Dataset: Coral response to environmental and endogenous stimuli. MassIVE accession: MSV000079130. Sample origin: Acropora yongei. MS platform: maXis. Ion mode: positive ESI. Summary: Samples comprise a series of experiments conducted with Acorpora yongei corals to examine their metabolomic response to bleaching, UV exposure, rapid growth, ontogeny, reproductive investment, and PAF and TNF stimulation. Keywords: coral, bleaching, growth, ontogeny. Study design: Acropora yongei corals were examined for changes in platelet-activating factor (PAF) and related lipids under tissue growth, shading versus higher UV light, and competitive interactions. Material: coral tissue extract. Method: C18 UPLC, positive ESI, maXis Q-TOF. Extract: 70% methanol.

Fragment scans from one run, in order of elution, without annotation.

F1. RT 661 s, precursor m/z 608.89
200.95 68
226.95 22
265.96 26
268.95 24
270.98 15
336.93 100
337.93 16
404.92 34
430.91 15
472.91 17

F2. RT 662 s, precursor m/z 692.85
200.95 54
216.93 56
226.95 100
270.20 19
286.91 18
294.95 19
336.92 30
352.90 21
354.90 24
431.00 19

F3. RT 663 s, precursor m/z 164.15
106.06 19
120.08 33
121.09 19
133.07 11
134.10 53
135.10 100
148.11 23
149.12 23
150.13 16
164.14 27

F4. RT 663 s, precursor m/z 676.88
200.95 100
226.95 46
268.93 15
270.98 23
271.97 15
273.07 17
336.93 66
362.93 25
404.92 33
472.91 20

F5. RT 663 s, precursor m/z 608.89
135.00 19
158.97 33
162.94 14
200.95 100
209.09 19
226.95 51
270.98 33
336.93 25
385.26 16
605.61 21

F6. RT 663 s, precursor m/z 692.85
158.97 19
200.95 44
216.93 30
226.95 100
227.96 14
336.92 11
349.10 13
352.89 12
423.09 12
621.45 12

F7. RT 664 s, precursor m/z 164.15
106.54 12
119.08 13
121.09 16
134.10 79
135.10 100
146.10 10
148.11 21
149.12 23
150.12 13
164.14 30

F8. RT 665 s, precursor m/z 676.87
200.95 100
226.95 47
270.97 29
272.01 15
336.93 88
379.92 17
404.91 33
418.29 16
434.90 14
642.46 17

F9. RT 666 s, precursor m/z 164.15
120.08 29
121.09 12
134.10 100
135.10 75
136.11 12
146.10 13
147.10 11
148.11 14
149.12 27
164.14 19

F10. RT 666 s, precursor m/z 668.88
123.04 22
158.97 19
200.96 20
226.95 100
294.95 26
336.93 33
362.93 41
430.91 25
665.42 27
668.62 26

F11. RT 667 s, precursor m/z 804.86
158.96 28
226.95 100
362.92 38
404.91 20
430.92 56
498.90 24
502.88 21
522.95 26
556.84 27
566.89 27

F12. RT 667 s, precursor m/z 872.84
135.01 22
226.95 100
242.92 28
430.92 43
498.90 25
598.85 18
668.87 20
687.84 20
702.87 22
734.86 24

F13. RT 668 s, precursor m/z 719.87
158.97 39
200.95 30
226.95 100
243.95 26
257.73 21
310.93 27
356.25 22
362.93 42
446.90 21
719.67 23

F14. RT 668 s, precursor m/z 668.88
150.13 19
226.95 100
270.97 22
294.93 21
362.92 94
396.95 20
430.91 34
464.86 19
566.89 24
634.86 34

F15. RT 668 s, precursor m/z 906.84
158.97 32
226.95 70
294.93 18
362.93 50
430.91 100
498.90 43
566.89 41
634.88 31
702.80 13
906.86 14

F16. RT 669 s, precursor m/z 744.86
226.95 36
334.96 18
336.93 42
362.93 27
401.93 23
404.91 46
430.91 20
472.91 100
540.91 20
566.92 18

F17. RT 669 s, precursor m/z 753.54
221.11 49
226.95 69
349.20 100
349.27 20
350.21 20
403.28 71
420.89 19
436.91 23
709.38 22
751.56 23

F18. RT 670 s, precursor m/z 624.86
200.95 15
216.92 31
226.95 100
228.95 15
242.93 15
243.95 15
271.99 15
294.94 15
435.89 16
474.94 16

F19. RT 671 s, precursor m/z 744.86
200.95 31
226.95 42
265.96 26
336.93 53
404.91 31
472.90 100
473.91 25
540.89 52
608.88 50
719.86 22

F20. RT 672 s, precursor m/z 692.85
158.96 17
200.96 16
216.93 26
226.95 100
284.91 22
310.93 15
352.90 31
434.88 28
498.97 15
690.53 15

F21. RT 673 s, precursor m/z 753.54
221.12 56
226.95 41
245.12 100
349.20 58
362.93 29
364.92 24
403.29 81
404.29 25
500.76 23
709.38 28

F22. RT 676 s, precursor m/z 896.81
124.09 18
158.97 19
226.95 100
295.12 19
352.89 23
362.93 24
420.88 25
488.88 19
489.88 27
498.90 29

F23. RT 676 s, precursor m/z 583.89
135.01 19
175.04 20
226.95 100
243.95 26
266.97 20
270.98 47
310.92 18
311.93 33
547.85 18
583.50 25

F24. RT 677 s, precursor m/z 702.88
158.96 10
226.95 100
226.99 4
227.02 3
294.94 17
362.93 23
363.93 4
430.91 13
431.92 4
660.84 4

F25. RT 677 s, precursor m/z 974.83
226.95 91
294.94 32
362.93 55
430.92 100
498.90 77
566.89 84
634.87 48
685.41 24
702.85 40
840.84 23

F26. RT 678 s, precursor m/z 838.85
226.95 66
239.06 9
294.94 24
362.93 65
363.93 13
430.92 100
431.92 11
498.90 21
566.89 15
634.87 11

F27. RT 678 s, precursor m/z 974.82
158.97 27
159.97 22
226.95 100
362.93 77
430.92 90
498.91 56
566.89 86
634.89 62
702.86 69
974.84 21

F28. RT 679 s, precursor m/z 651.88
158.97 51
226.95 100
227.95 23
242.93 21
243.94 24
244.98 27
378.93 17
379.91 27
502.89 17
649.44 17

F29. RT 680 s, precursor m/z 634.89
90.98 4
120.47 4
158.96 22
226.95 100
227.95 7
294.94 9
362.92 16
381.30 4
430.91 4
502.87 4

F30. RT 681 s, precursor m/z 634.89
158.96 20
226.95 100
227.96 4
228.96 4
242.92 2
277.14 2
294.94 13
362.93 8
365.94 2
430.92 7
